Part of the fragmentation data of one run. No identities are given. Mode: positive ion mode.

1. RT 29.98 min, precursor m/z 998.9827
above 50% of base peak | 667.621 / 668.614 / 669.597
15-50% | 670.594 / 671.676
below 15% | 666.702 / 980.848 / 981.918

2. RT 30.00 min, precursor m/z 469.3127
above 50% of base peak | 400.896 / 451.029
15-50% | 324.807 / 325.386 / 423.041 / 425.959 / 452.133
below 15% | 326.356 / 336.733 / 339.011 / 402.094 / 409.220 / 410.082 / 441.199

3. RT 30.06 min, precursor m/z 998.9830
above 50% of base peak | 667.625 / 668.619 / 669.639
15-50% | 670.627 / 671.566
below 15% | 666.595 / 981.788

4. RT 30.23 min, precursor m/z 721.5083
above 50% of base peak | 652.692
15-50% | 478.232 / 585.322
below 15% | 227.182 / 613.727 / 661.000 / 661.818 / 709.364

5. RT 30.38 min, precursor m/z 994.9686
above 50% of base peak | 665.620
below 15% | 667.827 / 824.677 / 934.273 / 948.770 / 977.449

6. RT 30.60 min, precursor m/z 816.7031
above 50% of base peak | 184.045 / 798.565
15-50% | 309.352 / 311.282
below 15% | 185.046 / 600.599 / 631.774 / 700.140 / 730.809 / 734.685 / 749.545 / 753.182

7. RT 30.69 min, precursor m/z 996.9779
above 50% of base peak | 666.634 / 667.616
15-50% | 668.608 / 669.637
below 15% | 979.392 / 979.994

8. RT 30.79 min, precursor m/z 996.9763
above 50% of base peak | 666.626 / 667.609
15-50% | 669.709
below 15% | 668.729 / 904.912 / 928.588 / 950.453 / 979.185 / 979.839

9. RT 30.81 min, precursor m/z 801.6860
above 50% of base peak | 183.913
below 15% | 424.679 / 545.940 / 686.773 / 716.505 / 733.846 / 743.410 / 744.474 / 755.872 / 758.419 / 783.604

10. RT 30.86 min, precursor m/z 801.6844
above 50% of base peak | 183.929
15-50% | 732.789 / 783.563
below 15% | 404.678 / 545.501 / 724.541 / 733.361 / 733.864 / 740.687 / 755.180 / 766.950 / 772.318 / 773.274 / 784.779

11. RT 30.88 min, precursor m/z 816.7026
above 50% of base peak | 184.067 / 748.698 / 798.209
15-50% | 747.728 / 770.724 / 798.937 / 799.501
below 15% | 311.182 / 356.041 / 519.545 / 561.545 / 771.783 / 772.909 / 775.909

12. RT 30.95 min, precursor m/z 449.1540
above 50% of base peak | 235.994
15-50% | 381.025 / 430.819
below 15% | 320.047 / 378.930 / 380.369 / 381.969 / 388.946 / 390.262 / 390.818 / 393.264 / 403.055 / 407.435 / 432.905

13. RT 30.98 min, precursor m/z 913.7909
above 50% of base peak | 845.727
15-50% | 794.547 / 806.726 / 844.895 / 853.176 / 895.315
below 15% | 555.636 / 736.869 / 740.727 / 867.636 / 869.783 / 878.223 / 879.323

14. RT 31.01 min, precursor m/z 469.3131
above 50% of base peak | 400.802 / 450.872
15-50% | 324.995
below 15% | 310.954 / 338.938 / 350.337 / 386.955 / 408.916 / 423.026 / 423.934 / 424.924 / 427.748 / 451.954 / 464.294

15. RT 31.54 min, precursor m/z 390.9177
above 50% of base peak | 228.843 / 243.013 / 247.011
15-50% | 256.987 / 260.902
below 15% | 167.084 / 214.961 / 293.953 / 331.222 / 344.839 / 355.217 / 372.353 / 373.168 / 380.856

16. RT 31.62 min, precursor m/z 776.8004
above 50% of base peak | 632.823 / 646.832
15-50% | 502.812 / 516.895 / 730.756
below 15% | 209.049 / 373.035 / 477.048 / 532.774 / 632.139 / 707.044 / 708.220 / 755.034 / 767.928

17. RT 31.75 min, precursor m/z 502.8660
above 50% of base peak | 280.980 / 372.811
15-50% | 358.821 / 415.036
below 15% | 221.084 / 228.982 / 298.977 / 341.072 / 389.708 / 456.930 / 481.408 / 484.451 / 485.240 / 488.503

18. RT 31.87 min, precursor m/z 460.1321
above 50% of base peak | 400.933 / 414.012
15-50% | 246.863 / 400.159 / 441.897 / 445.831
below 15% | 299.052 / 331.308 / 388.000 / 393.039 / 414.864 / 417.326 / 436.959

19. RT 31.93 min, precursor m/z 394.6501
above 50% of base peak | 376.985
15-50% | 236.136 / 376.252
below 15% | 109.046 / 180.818 / 234.851 / 296.273 / 325.182 / 327.040 / 334.045 / 334.858 / 348.731 / 369.871 / 373.408

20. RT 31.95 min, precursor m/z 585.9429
above 50% of base peak | 540.013
15-50% | 372.943 / 518.011 / 526.073 / 568.184
below 15% | 388.957 / 453.130 / 527.051 / 550.499 / 556.138 / 564.091 / 567.256 / 576.415 / 580.000

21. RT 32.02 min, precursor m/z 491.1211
above 50% of base peak | 403.003 / 472.873
15-50% | 278.003 / 430.949 / 445.737
below 15% | 155.091 / 311.137 / 347.000 / 347.909 / 369.091 / 437.182 / 444.952 / 467.513 / 482.232

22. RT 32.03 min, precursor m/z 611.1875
above 50% of base peak | 355.027 / 355.959
below 15% | 222.074 / 267.044 / 280.992 / 282.063 / 313.301 / 398.004 / 542.732 / 550.992 / 565.929 / 575.499 / 587.452 / 593.294

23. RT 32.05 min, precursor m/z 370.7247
above 50% of base peak | 354.989
15-50% | 282.096 / 312.075 / 328.072
below 15% | 148.178 / 161.175 / 281.061 / 283.075 / 309.961 / 324.962 / 327.068 / 329.315 / 351.900 / 353.226

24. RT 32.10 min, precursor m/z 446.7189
above 50% of base peak | 429.936
below 15% | 232.969 / 317.002 / 342.016 / 378.976 / 387.005 / 399.980 / 428.871 / 431.018

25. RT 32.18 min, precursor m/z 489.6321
above 50% of base peak | 401.044
15-50% | 402.071
below 15% | 317.160 / 327.681 / 337.269 / 377.096 / 412.957 / 418.786 / 420.811 / 421.320 / 443.184 / 460.417 / 461.230 / 471.538

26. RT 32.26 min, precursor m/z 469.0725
above 50% of base peak | 400.743 / 423.164 / 451.312
15-50% | 255.136 / 338.950 / 409.191 / 444.234 / 450.776
below 15% | 325.000 / 335.273 / 351.909 / 394.867 / 411.314 / 451.818

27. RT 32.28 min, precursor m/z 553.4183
above 50% of base peak | 392.726 / 506.923
15-50% | 377.149 / 485.994 / 492.681 / 517.048 / 534.920
below 15% | 339.867 / 341.000 / 468.000 / 484.818 / 508.000 / 533.182 / 535.636

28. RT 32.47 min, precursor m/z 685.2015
above 50% of base peak | 429.041 / 430.077
15-50% | 340.959 / 341.971
below 15% | 267.004 / 281.052 / 355.030 / 356.049 / 411.415 / 445.896 / 472.319 / 503.817 / 616.813 / 638.718

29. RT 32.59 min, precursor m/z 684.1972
above 50% of base peak | 428.913
15-50% | 340.925 / 354.987
below 15% | 221.002 / 267.183 / 325.137 / 383.363 / 550.639 / 615.683 / 672.098

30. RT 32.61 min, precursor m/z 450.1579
above 50% of base peak | 236.048 / 236.981
15-50% | 320.285 / 403.943 / 431.918
below 15% | 120.924 / 313.273 / 336.136 / 342.909 / 382.961 / 405.139 / 421.273 / 432.455 / 434.091

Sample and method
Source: Mus musculus
Mass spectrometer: LTQ-FT Thermo Scientific
Sample: genotype: wild type; treatment: fasted, normal chow diet; method: TG positive mode LC-MS, LTQ ion trap; material: hepatocyte lipid droplets
Data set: MetaboLights MTBLS26 - GNPS Lipidomic analysis of lipid droplets from murine hepatocytes reveals distinct signatures for nutritional stress.
Repository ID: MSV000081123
